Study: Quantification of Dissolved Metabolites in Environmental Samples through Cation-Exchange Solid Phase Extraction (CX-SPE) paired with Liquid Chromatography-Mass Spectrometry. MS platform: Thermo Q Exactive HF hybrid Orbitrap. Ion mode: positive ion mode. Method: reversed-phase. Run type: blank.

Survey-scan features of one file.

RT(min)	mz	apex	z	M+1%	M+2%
10.73	590.427	7.6e4	1	29	-
10.74	102.092	2.0e5	-	-	-
10.75	126.542	6.8e4	-	-	-
10.75	407.051	3.0e5	1	25	-
10.76	347.212	3.5e5	1	21	-
10.76	275.259	9.9e4	-	-	-
10.76	502.375	8.3e4	-	-	-
10.76	95.044	1.7e5	-	-	-
10.77	406.058	2.0e5	-	-	-
10.77	211.581	8.1e4	-	-	-
10.77	546.401	8.4e4	-	-	-
10.78	458.349	1.1e5	1	27	-
10.78	331.226	6.6e4	-	-	-
10.79	370.296	2.0e5	-	-	-
10.79	414.322	1.6e5	-	-	-
10.79	420.290	1.2e5	1	34	-
10.80	281.169	8.3e4	-	-	-
10.81	111.021	3.7e5	-	-	-
10.82	326.270	8.0e4	-	-	-
10.82	360.275	4.0e5	1	21	-
10.82	333.106	1.2e5	1	22	-
10.82	365.231	8.9e4	-	-	-
10.83	375.251	6.9e4	-	-	-
10.84	389.112	3.4e5	1	24	18
10.84	188.564	3.0e5	-	-	-
10.84	297.083	1.4e5	-	-	-
10.84	406.139	1.1e5	-	-	-
10.84	91.030	1.2e5	-	-	-
10.84	223.064	1.1e5	-	-	-
10.84	371.102	7.8e4	-	-	-
10.84	434.171	7.7e4	-	-	-
10.85	411.094	1.6e5	-	-	-
10.85	332.295	1.3e5	-	-	-
10.87	267.175	2.2e5	1	23	-
10.89	570.459	9.1e4	-	-	-
10.89	232.170	8.1e4	-	-	-
10.90	526.433	2.5e5	1	31	-
10.91	111.021	3.8e5	-	-	-
10.91	222.544	7.0e4	-	-	-
10.92	188.564	2.8e5	-	-	-
10.92	332.965	2.3e5	1	14	18
10.92	397.097	6.6e4	-	-	-
10.93	205.086	2.8e5	-	-	-
10.93	190.050	2.6e5	-	-	-
10.93	412.249	1.4e5	1	32	-
10.93	343.097	1.4e5	-	-	-
10.93	351.100	9.6e4	-	-	-
10.93	421.353	8.8e4	1	25	-
10.93	330.171	8.3e4	-	-	-
10.93	330.337	7.0e4	-	-	-
10.95	297.243	2.3e5	1	21	-
10.95	283.264	2.1e5	1	18	-
10.95	443.335	1.2e5	-	-	-
10.95	271.206	8.2e4	-	-	-
10.96	377.327	1.6e5	1	28	-
10.96	355.283	9.9e4	-	-	-
10.96	303.232	9.8e4	-	-	-
10.96	94.547	8.5e4	-	-	-
10.96	151.097	8.0e4	-	-	-
10.97	350.327	3.6e5	-	-	-
10.97	333.301	8.4e4	-	-	-
10.98	188.564	3.4e5	-	-	-
10.98	269.190	1.1e5	1	23	-
10.98	399.309	7.9e4	-	-	-
10.98	329.212	9.2e4	-	-	-
10.98	351.330	7.2e4	-	-	-
11.01	111.021	4.0e5	-	-	-
11.02	388.270	2.5e5	-	-	-
11.02	311.256	7.0e4	-	-	-
11.02	467.223	2.1e5	1	30	-
11.02	279.232	1.9e5	1	25	-
11.02	230.618	1.6e5	2	18	-
11.02	462.244	1.1e5	1	33	-
11.02	211.112	1.1e5	-	-	-
11.02	251.131	8.4e4	-	-	-
11.02	325.238	7.7e4	-	-	-
11.02	299.201	7.7e4	-	-	-
11.02	393.225	7.5e4	-	-	-
11.03	173.133	3.1e5	1	16	-
11.03	231.626	2.8e5	2	25	-
11.03	255.211	2.3e5	1	19	-
11.03	210.104	7.6e4	-	-	-
11.03	301.217	6.7e4	-	-	-
11.03	208.623	2.0e5	2	37	-
11.04	393.305	1.1e5	1	25	-
11.05	271.206	7.2e4	-	-	-
11.06	330.337	1.2e5	1	23	-
11.07	414.305	8.5e4	-	-	-
11.08	171.006	2.3e5	-	-	-
11.09	111.021	4.0e5	-	-	-
11.09	91.030	1.2e5	-	-	-
11.09	102.092	1.8e5	-	-	-
11.10	188.564	3.1e5	-	-	-
11.10	95.050	2.1e5	-	-	-
11.11	94.547	8.0e4	-	-	-
11.12	496.307	6.8e4	-	-	-
11.13	124.042	1.0e5	-	-	-
11.14	408.254	3.3e5	1	26	-
11.14	319.191	7.2e4	-	-	-
11.14	452.281	1.7e5	-	-	-
11.14	222.546	7.0e4	-	-	-
11.15	188.564	2.7e5	-	-	-
11.18	288.939	8.0e4	3	61	-
11.19	309.908	7.2e4	-	-	-
11.20	111.021	4.6e5	-	-	-
11.21	364.228	2.2e5	1	33	-
11.21	102.092	1.7e5	-	-	-
11.21	94.546	1.4e5	-	-	-
11.22	299.259	2.9e5	1	22	-
11.22	188.564	2.8e5	-	-	-
11.24	95.050	2.1e5	-	-	-
11.25	102.092	1.7e5	-	-	-
11.25	414.305	8.6e4	1	34	-
11.25	301.217	1.6e5	1	28	-
11.25	94.546	1.2e5	-	-	-
11.27	222.547	6.8e4	-	-	-
11.28	452.396	1.3e5	1	29	-
11.28	124.042	1.0e5	-	-	-
11.31	141.014	8.9e4	-	-	-
11.32	102.533	4.6e5	-	-	-
11.32	103.032	2.4e5	-	-	-
11.32	408.369	1.8e5	-	-	-
11.32	395.241	1.3e5	1	21	-
11.32	188.564	2.7e5	-	-	-
11.33	210.113	8.9e4	-	-	-
11.34	364.343	1.4e5	1	22	-
11.34	102.092	1.6e5	-	-	-
11.35	305.248	6.9e4	-	-	-
11.36	303.232	3.6e5	1	25	-
11.36	348.290	1.4e5	1	27	-
11.36	320.259	1.1e5	-	-	-
11.37	247.133	1.0e5	-	-	-
11.37	281.248	6.7e4	-	-	-
11.37	327.254	2.9e5	1	20	-
11.38	116.015	1.2e5	-	-	-
11.39	403.233	2.0e5	1	25	-
11.39	425.215	7.7e4	-	-	-
11.39	102.092	1.8e5	-	-	-
11.40	340.264	1.7e5	1	31	-
11.43	188.564	2.7e5	-	-	-
11.43	102.092	1.7e5	-	-	-
11.44	95.050	1.9e5	-	-	-
11.45	94.546	1.3e5	-	-	-
11.45	257.227	1.0e5	-	-	-
11.46	111.021	4.1e5	-	-	-
11.48	246.660	3.1e5	2	25	-
11.48	114.018	2.8e5	-	-	-
11.48	91.030	1.4e5	-	-	-
11.49	226.146	2.3e5	2	26	-
11.49	331.285	8.6e4	-	-	-
11.49	415.238	7.2e4	-	-	-
11.50	124.041	9.5e4	-	-	-
11.53	188.564	2.4e5	-	-	-
11.55	280.264	7.2e4	-	-	-
11.56	124.042	9.3e4	-	-	-
11.57	91.030	1.4e5	-	-	-
11.57	276.914	1.5e5	-	-	-
11.58	188.564	2.7e5	-	-	-
11.58	256.264	3.8e5	1	17	-
11.61	336.327	1.0e5	-	-	-
11.62	285.222	2.3e5	-	-	-
11.64	296.971	3.1e5	-	-	-
11.66	124.042	1.1e5	-	-	-
11.68	270.280	4.0e5	1	24	-
11.70	282.280	8.5e4	-	-	-
11.72	188.564	2.5e5	-	-	-
11.72	305.248	1.4e5	1	27	-
11.72	94.546	1.2e5	-	-	-
11.72	476.280	7.8e4	-	-	-
11.73	111.021	5.1e5	-	-	-
11.74	115.016	1.7e5	-	-	-
11.74	109.522	1.4e5	-	-	-
11.75	91.030	1.2e5	-	-	-
11.75	200.008	2.6e5	-	-	-
11.75	102.092	1.8e5	-	-	-
11.75	124.041	1.0e5	-	-	-
11.78	480.158	2.1e5	1	28	24
11.78	463.132	1.9e5	1	28	28
11.78	485.114	1.0e5	1	29	-
11.78	445.121	6.7e4	-	-	-
11.78	153.033	8.1e4	-	-	-
11.80	94.546	1.1e5	-	-	-
11.81	265.253	9.1e4	-	-	-
11.81	95.050	2.1e5	-	-	-
11.81	102.092	1.9e5	-	-	-
11.82	283.264	3.8e5	1	20	-
11.82	420.290	9.4e4	1	33	-
11.82	222.553	6.7e4	-	-	-
11.86	188.564	3.2e5	-	-	-
11.86	193.974	8.4e4	-	-	-
11.88	171.138	2.7e5	1	13	-
11.88	448.364	1.4e5	1	25	-
11.88	403.306	1.7e5	1	31	-
11.92	196.017	4.3e5	-	-	-
11.92	282.280	3.3e5	1	18	-
11.92	188.564	2.7e5	-	-	-
11.94	270.280	1.1e5	1	26	-
11.94	102.027	6.7e4	-	-	-
11.94	188.564	2.2e5	-	-	-
11.94	192.062	1.5e5	-	-	-
